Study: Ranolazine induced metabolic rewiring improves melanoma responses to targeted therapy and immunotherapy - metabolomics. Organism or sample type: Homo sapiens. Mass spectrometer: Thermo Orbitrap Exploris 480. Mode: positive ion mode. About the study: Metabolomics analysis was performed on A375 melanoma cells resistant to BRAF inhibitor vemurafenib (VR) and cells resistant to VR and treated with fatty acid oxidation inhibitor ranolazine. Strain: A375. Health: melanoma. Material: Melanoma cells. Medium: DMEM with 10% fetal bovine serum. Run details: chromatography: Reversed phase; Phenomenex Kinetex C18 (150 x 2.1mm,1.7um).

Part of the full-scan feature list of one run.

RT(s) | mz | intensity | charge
229 | 145.954 | 5.2e5 | -
229 | 379.250 | 5.1e5 | -
229 | 181.014 | 5.0e5 | -
229 | 197.001 | 4.8e5 | -
229 | 184.001 | 4.7e5 | -
229 | 128.951 | 4.7e5 | -
229 | 504.345 | 4.5e5 | -
229 | 222.032 | 4.0e5 | -
229 | 410.751 | 3.8e5 | -
229 | 445.771 | 3.7e5 | -
229 | 181.993 | 3.5e5 | -
229 | 254.645 | 3.4e5 | -
229 | 67.996 | 3.1e5 | -
229 | 211.010 | 3.0e5 | -
229 | 345.931 | 2.8e5 | -
229 | 72.937 | 2.7e5 | -
229 | 412.748 | 2.6e5 | -
229 | 119.536 | 2.6e5 | -
229 | 209.629 | 2.1e5 | -
229 | 432.764 | 9.3e5 | 2
229 | 169.006 | 8.2e5 | -
229 | 343.286 | 8.0e5 | 2
229 | 406.758 | 7.8e5 | -
229 | 119.528 | 5.6e5 | -
229 | 441.277 | 5.6e5 | 2
229 | 92.504 | 5.4e5 | -
229 | 113.528 | 5.3e5 | -
229 | 96.515 | 5.2e5 | -
229 | 142.991 | 5.0e5 | -
229 | 478.329 | 5.0e5 | -
229 | 401.747 | 5.0e5 | -
229 | 100.014 | 4.6e5 | -
229 | 332.911 | 4.6e5 | -
229 | 178.991 | 4.4e5 | -
229 | 113.518 | 4.3e5 | -
229 | 131.022 | 4.3e5 | -
229 | 213.946 | 3.7e5 | -
229 | 77.001 | 3.4e5 | -
229 | 488.226 | 3.2e5 | -
229 | 430.748 | 3.0e5 | -
229 | 491.209 | 2.9e5 | -
229 | 419.765 | 2.8e5 | -
229 | 405.740 | 2.7e5 | -
229 | 423.758 | 2.7e5 | -
229 | 405.750 | 2.3e5 | -
229 | 144.957 | 2.0e5 | -
229 | 413.780 | 1.9e5 | -
229 | 119.514 | 1.9e5 | -
229 | 476.314 | 1.7e5 | -
230 | 167.013 | 9.1e5 | -
230 | 172.006 | 9.1e5 | -
230 | 142.959 | 9.1e5 | -
230 | 114.964 | 8.4e5 | -
230 | 107.020 | 6.8e5 | -
230 | 119.025 | 5.9e5 | -
230 | 288.889 | 5.6e5 | 1
230 | 414.254 | 5.3e5 | 2
230 | 481.723 | 5.0e5 | -
230 | 456.168 | 4.0e5 | -
230 | 96.961 | 3.6e5 | -
230 | 450.228 | 3.3e5 | -
230 | 249.593 | 3.2e5 | -
230 | 155.974 | 3.1e5 | -
230 | 300.921 | 2.9e5 | -
230 | 69.495 | 2.7e5 | -
230 | 285.645 | 2.4e5 | -
230 | 196.994 | 2.3e5 | -
230 | 114.526 | 2.2e5 | -
230 | 313.929 | 2.1e5 | -
230 | 516.686 | 2.1e5 | -
230 | 160.972 | 1.9e5 | -
230 | 99.011 | 9.2e5 | -
230 | 117.530 | 6.5e5 | -
230 | 108.023 | 5.8e5 | -
230 | 143.981 | 3.6e5 | -
230 | 331.914 | 3.4e5 | -
230 | 92.014 | 3.2e5 | -
230 | 416.264 | 2.1e5 | -
230 | 101.509 | 4.6e5 | -
230 | 74.060 | 3.5e5 | -
230 | 393.244 | 2.7e5 | -
230 | 131.032 | 1.8e5 | -
230 | 94.546 | 7.7e5 | -
230 | 131.023 | 4.7e5 | -
230 | 72.937 | 2.8e5 | -
230 | 92.006 | 2.5e5 | -
230 | 69.495 | 2.1e5 | -
230 | 101.012 | 1.8e5 | -
230 | 239.237 | 1.3e5 | -
231 | 113.027 | 2.1e5 | -
231 | 143.959 | 5.4e5 | -
231 | 154.486 | 4.9e5 | -
231 | 83.536 | 4.2e5 | -
231 | 74.032 | 3.4e5 | -
231 | 98.016 | 3.3e5 | -
231 | 83.038 | 2.8e5 | -
231 | 193.930 | 2.0e5 | -
231 | 117.960 | 6.0e5 | -
231 | 124.087 | 3.5e5 | -
231 | 153.033 | 2.2e5 | -
